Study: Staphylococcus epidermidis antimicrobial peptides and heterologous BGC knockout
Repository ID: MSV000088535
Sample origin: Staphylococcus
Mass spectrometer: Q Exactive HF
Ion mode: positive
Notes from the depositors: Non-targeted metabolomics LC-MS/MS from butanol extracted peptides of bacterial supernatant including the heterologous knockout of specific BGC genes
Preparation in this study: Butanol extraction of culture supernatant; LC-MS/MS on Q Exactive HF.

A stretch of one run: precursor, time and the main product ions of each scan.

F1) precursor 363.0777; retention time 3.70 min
strong (>30%): 363.0749
medium (5-30%): 67.0596 168.9349 219.0945 256.0160 263.1279 303.3356
weak (<5%): 81.0825

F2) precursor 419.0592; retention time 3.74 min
strong (>30%): 206.0634 207.0711 341.0273 419.0592
medium (5-30%): 165.0244 178.0322 190.0685 214.0684 231.0944 232.0791 241.0804 262.0450 329.0269 359.0385

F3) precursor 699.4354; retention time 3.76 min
strong (>30%): 369.1945 387.2055
medium (5-30%): 241.1110 255.0922 269.1058 303.3329 333.1747 351.1850
weak (<5%): 127.0743 257.1068 279.1714 375.7856 388.7959 410.2194

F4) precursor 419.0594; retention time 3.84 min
strong (>30%): 57.0706 165.0243 298.9808 419.0594
medium (5-30%): 148.0216 164.0165 172.0217 189.0483 190.0328 218.1030 219.9984 286.9805 316.9913 335.0012

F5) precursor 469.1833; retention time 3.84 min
strong (>30%): 133.0649 469.1833
medium (5-30%): 150.0234 158.9766 176.9423 196.0170 219.0928 219.1159 303.3273 319.1158 426.9570
weak (<5%): 81.0343 239.0212 267.9485

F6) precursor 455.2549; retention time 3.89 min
strong (>30%): 455.2547
medium (5-30%): 118.0056 216.9593 301.0163 303.3269 325.1918
weak (<5%): 196.0158 199.9054 204.9746 251.9321 267.9492 273.0208 381.1827 437.2460

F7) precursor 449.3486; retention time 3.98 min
strong (>30%): 74.0970 376.2592
medium (5-30%): 57.0706 302.1860
weak (<5%): 209.1286 292.2018 293.1862 449.3495

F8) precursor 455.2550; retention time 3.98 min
strong (>30%): 455.2559
medium (5-30%): 87.9625 161.9822 303.3292 325.1916

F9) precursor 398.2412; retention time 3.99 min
strong (>30%): 398.2390
medium (5-30%): 219.0923 232.2065 233.2097
weak (<5%): 73.0389 243.0099 303.3274

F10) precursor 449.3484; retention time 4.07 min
strong (>30%): 74.0970 376.2593
medium (5-30%): 57.0706 302.1863
weak (<5%): 209.1285 292.2018 293.1859 449.3488

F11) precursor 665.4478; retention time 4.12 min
strong (>30%): 665.4431
medium (5-30%): 52.0761 79.0441 130.8322 131.1123 217.0629 217.0892 303.3434 352.8149 489.8944

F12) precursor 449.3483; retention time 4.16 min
strong (>30%): 74.0970 376.2592
medium (5-30%): 57.0706 293.1859 302.1863
weak (<5%): 209.1285 292.2015 449.3490

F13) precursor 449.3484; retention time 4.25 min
strong (>30%): 74.0970 376.2592
medium (5-30%): 57.0706 302.1863
weak (<5%): 209.1283 292.2018 293.1857 449.3482

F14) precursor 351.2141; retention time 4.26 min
strong (>30%): 351.2156
medium (5-30%): 55.0843 219.0904 221.1149 240.7860 303.3271 333.1725
weak (<5%): 119.9202 337.1568

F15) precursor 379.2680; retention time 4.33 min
strong (>30%): 379.2678
medium (5-30%): 57.0706 217.2404 296.1934 305.1945
weak (<5%): 203.0627 303.3181

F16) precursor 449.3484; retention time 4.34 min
strong (>30%): 74.0970 376.2591
medium (5-30%): 57.0706 302.1861
weak (<5%): 209.1282 292.2018 293.1858 449.3485

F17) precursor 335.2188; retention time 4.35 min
strong (>30%): 335.2188
medium (5-30%): 72.0368 77.9817 187.0853 217.7604 234.0198 303.3166

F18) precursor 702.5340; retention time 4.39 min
strong (>30%): 59.0498
medium (5-30%): 57.0343 61.0178 117.0912 164.8647 219.0795 246.0291 303.3213 396.2945 405.9468

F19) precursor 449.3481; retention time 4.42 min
strong (>30%): 74.0970 376.2591
medium (5-30%): 57.0706 293.1857 302.1861
weak (<5%): 209.1283 292.2014

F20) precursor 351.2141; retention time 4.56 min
strong (>30%): 351.2143
medium (5-30%): 219.0955 303.3430 333.2036
weak (<5%): 178.8316

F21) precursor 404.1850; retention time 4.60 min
strong (>30%): 404.1859
medium (5-30%): 219.0895 256.1329 285.0992 298.1077 363.1230
weak (<5%): 112.1012 217.2655 241.1112

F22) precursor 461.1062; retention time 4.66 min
strong (>30%): 206.0638 207.0713 461.1065
medium (5-30%): 57.0705 178.0318 179.1595 190.0677 262.0439 303.3116 303.3521 329.0262 341.0284 359.0378 388.7901

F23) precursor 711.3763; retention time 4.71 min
strong (>30%): 365.1414
medium (5-30%): 218.7935 229.0523 245.0462 347.1314 383.1530
weak (<5%): 59.0497 91.9352 159.8746 303.3358 386.7255 522.9996 530.9603 612.4424

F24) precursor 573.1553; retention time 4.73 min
strong (>30%): 360.1587 573.1548
medium (5-30%): 219.0860 286.0667 332.1278 361.1675
weak (<5%): 129.0170 535.5071

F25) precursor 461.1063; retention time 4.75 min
strong (>30%): 206.0635 207.0716 461.1052
medium (5-30%): 57.0706 178.0317 190.0682 233.0164 259.0881 262.0453 281.1944 303.3134 303.3453 341.0284 359.0349

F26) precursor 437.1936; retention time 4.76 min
strong (>30%): 437.1904
medium (5-30%): 303.1219 303.3218 401.2306 419.2399
weak (<5%): 52.0587 122.0635 165.0903 327.3790 364.0035

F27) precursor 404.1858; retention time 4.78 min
strong (>30%): 404.1852
medium (5-30%): 217.7791 256.1310 285.1000 298.1073
weak (<5%): 131.0494 217.7539 226.0856 227.0928 303.3336 313.1318 381.1360

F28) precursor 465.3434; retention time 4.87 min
strong (>30%): 57.0705 74.0970 308.1965 374.2437 392.2542
medium (5-30%): 207.1130 224.1389
weak (<5%): 102.0918 290.1856

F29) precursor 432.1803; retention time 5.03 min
strong (>30%): 163.0390 219.0726 285.0996 375.1083 417.1574
medium (5-30%): 68.0615 79.1052 227.0572 291.8876 312.1256 331.0776 390.1311

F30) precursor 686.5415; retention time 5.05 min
strong (>30%): 74.0971
medium (5-30%): 57.0705 303.3355
weak (<5%): 128.8725 639.8843
